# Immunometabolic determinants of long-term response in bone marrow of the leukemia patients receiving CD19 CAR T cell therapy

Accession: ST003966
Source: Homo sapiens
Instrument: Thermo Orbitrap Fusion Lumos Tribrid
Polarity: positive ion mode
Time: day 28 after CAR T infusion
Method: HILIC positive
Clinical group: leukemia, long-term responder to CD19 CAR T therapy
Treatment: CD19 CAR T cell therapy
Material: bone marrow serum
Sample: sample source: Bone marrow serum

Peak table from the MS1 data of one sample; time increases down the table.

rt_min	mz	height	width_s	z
7.63	144.102	2.8e5	4	-
7.63	351.027	1.8e5	6	-
7.63	371.074	1.6e5	2	-
7.64	244.954	9.5e5	14	-
7.64	118.972	2.2e5	19	-
7.65	170.025	3.7e5	4	-
7.65	176.128	3.2e5	4	-
7.65	198.110	2.3e5	4	-
7.66	80.131	1.4e6	8	-
7.66	316.116	3.7e5	24	-
7.66	246.951	3.1e5	14	-
7.66	349.933	2.9e5	3	-
7.66	408.960	2.9e5	10	-
7.66	326.957	2.8e5	9	-
7.66	263.137	2.4e5	16	-
7.66	148.043	2.2e5	6	-
7.66	271.973	1.7e5	19	-
7.67	165.063	1.4e6	3	1
7.67	201.984	1.2e6	3	-
7.67	292.960	1.0e6	12	-
7.67	271.002	8.0e5	8	-
7.67	143.082	7.4e5	3	-
7.67	245.948	5.5e5	3	-
7.67	267.930	5.5e5	3	-
7.67	135.003	4.6e5	15	-
7.67	187.045	4.2e5	4	-
7.67	282.978	3.9e5	9	-
7.67	380.028	2.0e5	3	-
7.68	313.235	8.2e5	31	-
7.68	74.096	7.8e5	5	-
7.68	298.025	6.2e5	4	-
7.68	134.019	5.4e5	4	-
7.68	213.011	4.2e5	2	-
7.68	191.029	3.3e5	2	-
7.68	295.014	2.9e5	2	-
7.68	288.121	2.3e5	17	-
7.69	90.055	2.8e5	5	-
7.69	104.988	2.1e5	4	-
7.69	280.954	1.7e5	24	-
7.70	161.030	9.2e5	4	-
7.70	261.131	4.1e5	31	-
7.70	325.036	3.5e5	4	-
7.70	300.121	2.7e5	26	-
7.70	243.033	2.5e5	3	-
7.70	215.125	1.6e5	28	-
7.71	117.066	1.7e6	4	1
7.71	104.071	6.9e5	5	-
7.71	139.048	5.3e5	4	-
7.71	230.038	3.2e5	4	-
7.71	241.155	2.7e5	23	-
7.73	322.970	2.8e5	18	-
7.73	341.266	2.7e5	23	-
7.73	426.988	2.1e5	19	-
7.74	118.086	6.7e5	18	-
7.74	125.107	6.1e5	16	-
7.77	225.121	1.3e6	4	1
7.77	262.982	4.6e5	20	-
7.77	247.103	3.1e5	5	-
7.77	129.066	1.6e5	3	-
7.78	74.096	7.5e5	5	-
7.78	125.107	5.9e5	4	-
7.78	141.066	4.6e5	5	-
7.80	124.087	5.0e5	16	1
7.80	153.063	2.2e5	27	-
7.80	140.093	1.9e5	8	-
7.81	344.985	5.5e5	19	-
7.82	158.964	2.0e5	30	-
7.83	104.107	2.6e5	19	-
7.84	74.096	8.9e5	5	-
7.84	160.133	2.7e5	4	-
7.85	110.027	2.0e5	2	-
7.86	80.131	1.2e6	5	-
7.86	80.948	3.0e5	22	-
7.88	83.060	6.4e5	28	-
7.88	124.087	5.2e5	5	-
7.88	106.086	3.8e5	15	-
7.88	190.045	2.5e5	4	-
7.88	220.133	1.7e5	16	-
7.89	146.081	3.5e5	4	-
7.89	198.087	1.7e5	4	-
7.90	74.096	9.6e5	2	-
7.90	125.107	7.2e5	8	1
7.90	399.251	3.5e5	86	-
7.90	306.049	3.4e5	4	-
7.90	350.013	2.2e5	4	-
7.90	328.031	2.1e5	4	-
7.90	302.940	1.9e5	8	-
7.92	126.136	1.5e6	6	-
7.92	348.100	3.7e5	3	-
7.92	147.003	2.2e5	25	-
7.93	266.098	1.5e6	4	-
7.93	298.025	1.1e6	5	-
7.93	340.035	1.7e5	5	-
7.94	144.102	1.4e6	5	1
7.94	125.021	1.2e6	3	-
7.94	216.022	6.1e5	6	-
7.94	409.054	2.2e5	4	-
7.94	258.032	2.0e5	5	-
7.95	245.049	9.4e5	5	-
7.95	178.288	6.1e5	3	-
7.95	345.200	4.5e5	3	-
7.95	200.068	4.3e5	4	-
7.95	189.123	3.9e5	5	-
7.95	369.062	3.0e5	4	-
7.95	159.918	2.5e5	3	-
7.95	273.981	1.6e5	4	-
7.96	176.029	1.9e6	4	-
7.96	327.052	9.0e5	5	-
7.96	86.060	8.3e5	5	-
7.96	85.028	4.7e5	3	-
7.96	287.059	4.6e5	3	-
7.96	161.829	4.4e5	3	-
7.96	164.351	3.0e5	3	-
7.96	211.105	2.6e5	5	-
7.96	162.398	2.6e5	2	-
7.96	212.992	2.1e5	7	-
7.96	329.070	1.9e5	3	-
7.96	114.055	1.6e5	4	-
7.97	125.071	1.7e5	32	-
7.98	147.076	4.3e5	5	-
7.98	169.058	1.6e5	3	-
7.99	398.100	2.7e5	2	-
8.00	287.070	8.0e5	4	-
8.00	369.073	1.8e5	5	-
8.01	263.146	1.4e6	3	-
8.01	133.074	1.1e6	4	-
8.01	114.066	7.0e5	4	-
8.01	438.180	3.8e5	3	-
8.01	460.161	3.7e5	4	-
8.01	440.122	2.8e5	4	-
8.01	170.033	2.8e5	3	-
8.01	155.056	2.1e5	3	-
8.01	171.076	1.9e5	5	-
8.02	307.110	1.8e6	3	1
8.02	285.128	1.1e6	3	-
8.02	210.085	9.5e5	4	-
8.02	146.092	6.4e5	4	-
8.02	106.086	4.3e5	4	-
8.02	482.144	3.5e5	3	-
8.03	258.044	4.7e5	4	-
8.03	387.051	1.8e5	3	-
8.04	118.086	5.9e5	2	-
8.04	124.087	4.4e5	8	-
8.04	232.067	1.8e5	6	-
8.04	233.999	1.6e5	5	-
8.05	74.096	9.4e5	9	-
8.05	278.139	4.1e5	49	-
8.05	128.953	3.7e5	2	-
8.06	170.100	1.7e5	8	-
8.07	124.087	5.9e5	3	-
8.07	351.001	2.2e5	8	-
8.08	172.133	9.8e5	4	1
8.08	125.107	9.0e5	8	-
8.08	225.208	8.1e5	29	-
8.08	313.235	6.0e5	19	1
8.08	118.086	5.7e5	7	-
8.08	128.953	5.6e5	5	-
8.08	262.982	3.1e5	9	-
8.08	327.251	2.9e5	19	-
8.08	377.166	2.0e5	52	-
8.08	341.266	1.9e5	19	-
8.08	244.954	1.7e5	8	-
8.08	344.985	1.7e5	8	-
8.09	140.002	5.5e5	21	-
8.09	146.081	2.0e5	5	-
8.10	144.102	1.1e6	4	1
8.11	126.136	1.7e6	12	-
8.11	74.096	1.1e6	8	-
8.11	80.948	2.6e5	8	-
8.12	134.019	8.0e5	2	-
8.12	106.086	6.2e5	9	1
8.12	504.265	2.2e5	4	1
8.12	162.907	1.7e5	9	-
8.12	156.102	1.7e5	4	-
8.12	124.087	5.8e5	10	-
8.12	173.078	5.5e5	29	-
8.12	118.123	3.6e5	36	-
8.14	219.072	9.2e5	4	1
8.14	250.178	1.9e5	27	-
8.15	251.137	1.9e5	13	-
8.15	360.112	1.9e5	3	-
8.15	328.036	1.9e5	3	-
8.16	197.090	1.6e6	4	1
8.16	162.025	3.9e5	4	-
8.16	246.033	3.3e5	10	-
8.16	303.065	2.5e5	3	-
8.16	363.029	2.3e5	3	-
8.16	387.073	1.9e5	8	-
8.17	140.043	6.6e5	3	-
8.17	446.110	4.6e5	7	1
8.18	118.086	6.2e5	3	-
8.18	269.124	4.7e5	3	-
8.18	291.107	2.7e5	3	-
8.18	117.066	1.9e5	6	-
8.19	314.070	1.2e6	4	1
8.19	455.110	6.4e5	4	1
8.19	130.063	4.3e5	3	-
8.19	107.060	2.8e5	3	-
8.19	433.128	2.6e5	4	-
8.19	279.107	2.3e5	3	-
8.20	125.107	8.3e5	3	-
8.20	323.070	6.4e5	3	-
8.20	464.110	4.4e5	3	-
8.20	465.194	3.8e5	4	1
8.20	420.147	3.2e5	3	-
8.20	442.128	2.9e5	3	-
8.20	101.071	2.8e5	4	-
8.20	231.145	2.2e5	3	-
8.20	473.110	1.8e5	3	-
8.20	301.089	1.8e5	3	-
8.21	460.239	6.5e5	4	1
8.21	104.071	2.5e5	2	-
8.21	372.029	1.6e5	5	-
8.22	182.115	4.5e5	4	-
8.22	161.130	1.9e5	4	-
8.24	104.071	5.7e5	3	-
8.24	86.060	2.2e5	6	-
8.24	406.132	2.2e5	5	-
8.24	228.196	1.8e5	29	-
8.24	221.988	1.8e5	5	-
8.25	74.096	9.7e5	5	-
8.25	367.150	3.5e5	4	1
8.25	365.105	3.4e5	4	1
8.25	134.081	3.3e5	4	-
8.25	97.076	3.1e5	23	-
8.25	134.019	2.2e5	4	-
8.25	174.087	1.9e5	4	-
8.26	90.055	1.5e6	5	1
8.27	80.131	9.7e5	8	-
8.27	118.123	4.0e5	18	-
8.27	247.058	2.4e5	4	-
8.27	269.040	2.1e5	4	-
8.28	217.130	1.6e6	4	1
8.28	416.213	1.6e6	4	1
8.28	421.168	9.0e5	4	1
8.28	291.022	2.6e5	4	-
8.28	443.150	2.5e5	4	-
8.29	100.076	1.8e5	4	-
8.29	102.037	1.7e5	3	-
8.30	118.086	1.5e6	5	1
8.30	132.077	1.1e6	3	-
8.30	83.060	9.8e5	15	-
8.30	203.053	4.1e5	2	-
8.30	116.071	3.8e5	24	-
8.30	354.015	3.0e5	4	-
8.30	101.060	2.9e5	8	-
8.30	302.970	2.1e5	4	-
8.30	142.047	1.9e5	2	-
8.30	202.217	1.9e5	102	-
8.30	299.020	1.7e5	5	-
8.31	120.003	1.7e6	6	1
8.31	76.039	8.0e5	4	-
8.31	295.129	3.8e5	3	1
8.31	332.033	3.4e5	4	-
8.31	122.081	3.3e5	19	-
8.31	266.173	2.8e5	6	-
8.31	281.048	2.6e5	2	-
8.31	259.093	2.5e5	3	-
8.31	170.092	2.3e5	4	-
8.31	166.086	2.2e5	6	-
8.31	304.176	2.2e5	4	-
8.31	408.309	1.8e5	21	1
8.31	161.024	1.7e5	2	-
8.31	156.077	1.7e5	4	-
8.31	201.030	1.7e5	4	-
8.32	377.142	9.3e5	4	1
8.32	212.975	7.0e5	4	-
8.32	358.996	3.7e5	3	1
8.32	402.960	3.2e5	3	-
8.32	380.978	2.8e5	3	-
8.32	168.099	2.2e5	3	-
8.32	270.933	1.8e5	4	-
8.33	372.186	1.2e6	4	1
8.33	87.044	3.2e5	5	-
8.33	399.124	2.5e5	3	-
8.34	283.084	4.2e5	3	-
8.34	261.102	2.5e5	3	-
8.34	244.075	2.2e5	3	-
8.35	140.002	7.0e5	15	-
8.35	176.128	3.3e5	3	-
8.35	202.006	2.5e5	8	-
8.35	284.009	2.0e5	8	-
8.36	314.085	6.6e5	4	1
8.36	124.087	6.1e5	6	-
8.36	274.092	6.1e5	4	1
8.36	336.067	3.5e5	4	-
8.36	265.177	2.6e5	82	-
8.37	125.107	9.7e5	15	-
8.37	261.145	7.3e5	3	-
8.37	247.167	5.8e5	86	-
8.37	532.251	4.3e5	27	1
8.37	139.123	3.2e5	70	-
8.37	283.127	2.3e5	3	-
8.37	158.154	2.0e5	56	-
8.37	305.109	1.8e5	3	-
8.38	126.136	1.5e6	19	-
8.39	268.998	4.7e5	7	-
8.39	328.160	4.3e5	4	-
8.39	333.116	4.2e5	4	1
8.40	186.995	1.2e6	8	-
8.40	130.050	2.3e5	11	-
8.41	80.948	2.2e5	12	-
8.41	241.023	2.1e5	13	-
8.41	144.982	2.1e5	27	-
8.41	220.133	1.9e5	30	-
8.42	128.953	3.7e5	6	-
8.42	180.978	2.7e5	8	-
8.42	235.067	2.4e5	3	-
8.43	74.096	1.3e6	14	-
8.43	106.086	7.7e5	21	-
8.43	281.113	6.0e5	4	1
8.43	191.103	4.0e5	4	-
8.43	262.982	2.6e5	7	-
8.43	325.077	2.2e5	3	-
8.43	213.085	2.1e5	3	-
8.43	200.023	1.7e5	13	-
8.44	120.081	1.9e5	27	-
8.44	240.073	1.9e5	2	-
8.45	219.085	6.8e5	3	-
8.45	210.017	1.6e5	4	-
8.46	110.071	9.2e5	4	-
8.46	166.053	9.1e5	5	-
8.46	189.123	3.9e5	2	-
8.46	95.060	3.7e5	7	-
8.46	188.035	3.5e5	8	-
8.47	101.071	1.3e6	3	-
8.47	264.119	6.2e5	2	-
8.47	180.077	5.8e5	4	-
8.47	426.161	5.0e5	2	1
8.47	380.017	2.7e5	2	-
8.47	98.984	2.5e5	2	-
8.47	442.126	2.4e5	3	-
8.47	179.093	2.3e5	4	-
8.47	152.082	2.2e5	4	-
8.47	70.022	2.1e5	2	-
8.48	125.000	8.9e5	2	-
8.48	336.087	7.2e5	2	-
8.48	226.084	5.8e5	3	-
8.48	86.096	3.4e5	57	-
8.49	102.055	1.2e6	3	-
8.49	80.049	7.9e5	3	-
8.49	293.146	7.6e5	4	-
8.49	129.066	5.5e5	13	-
8.49	79.042	4.0e5	3	-
8.49	178.288	3.1e5	4	-
8.49	85.028	2.5e5	4	-
8.49	171.076	2.1e5	4	-
8.49	112.039	2.0e5	4	-
8.49	107.060	1.8e5	3	-
8.50	131.047	7.3e5	4	-
8.50	453.245	3.4e5	3	-
8.50	475.227	2.8e5	4	-
8.51	152.032	1.8e6	6	-
8.51	371.047	2.1e5	5	-
8.51	349.065	1.7e5	3	-
8.52	315.128	1.7e6	5	1
8.52	337.109	1.6e6	5	1
8.52	331.093	6.0e5	6	-
8.52	185.032	4.2e5	7	-
8.52	505.160	2.3e5	5	-
8.52	477.161	1.9e5	3	-
8.52	252.096	1.9e5	4	-
8.52	247.129	1.6e5	4	-
8.54	212.101	1.7e6	3	1
8.54	190.119	1.0e6	4	-
8.54	527.142	9.4e5	5	1
8.54	175.083	8.4e5	3	-
8.54	104.992	8.1e5	4	-
8.54	353.074	3.1e5	7	-
8.54	173.092	2.4e5	4	-
8.54	220.108	1.8e5	12	-
8.55	80.131	8.6e5	4	-
8.55	511.174	2.8e5	3	-
8.56	83.060	1.2e6	4	1
8.56	106.086	8.5e5	3	-
8.56	88.039	4.3e5	4	-
8.56	533.156	2.3e5	4	-
8.56	157.170	1.9e5	8	-
8.56	290.066	1.8e5	4	-
8.56	368.106	1.7e5	2	-
8.57	150.014	1.5e6	4	1
8.57	126.136	1.4e6	6	-
8.57	74.096	9.8e5	4	-
8.57	318.065	7.4e5	4	1
8.57	232.036	1.7e5	4	-
8.58	277.038	3.1e5	3	-
8.59	104.992	1.1e6	6	-
8.59	150.076	2.9e5	4	-
8.59	74.096	1.1e6	4	-
8.59	302.160	1.9e5	3	-
8.59	241.023	1.8e5	8	-
8.60	80.131	8.8e5	4	-
8.60	125.107	8.7e5	20	-
8.61	106.086	9.4e5	4	-
8.61	345.076	8.3e5	3	1
8.61	383.116	4.8e5	2	-
8.61	499.111	2.3e5	2	-
8.61	220.019	1.7e5	4	-
8.62	331.060	1.3e6	3	1
8.62	87.055	1.3e6	2	-
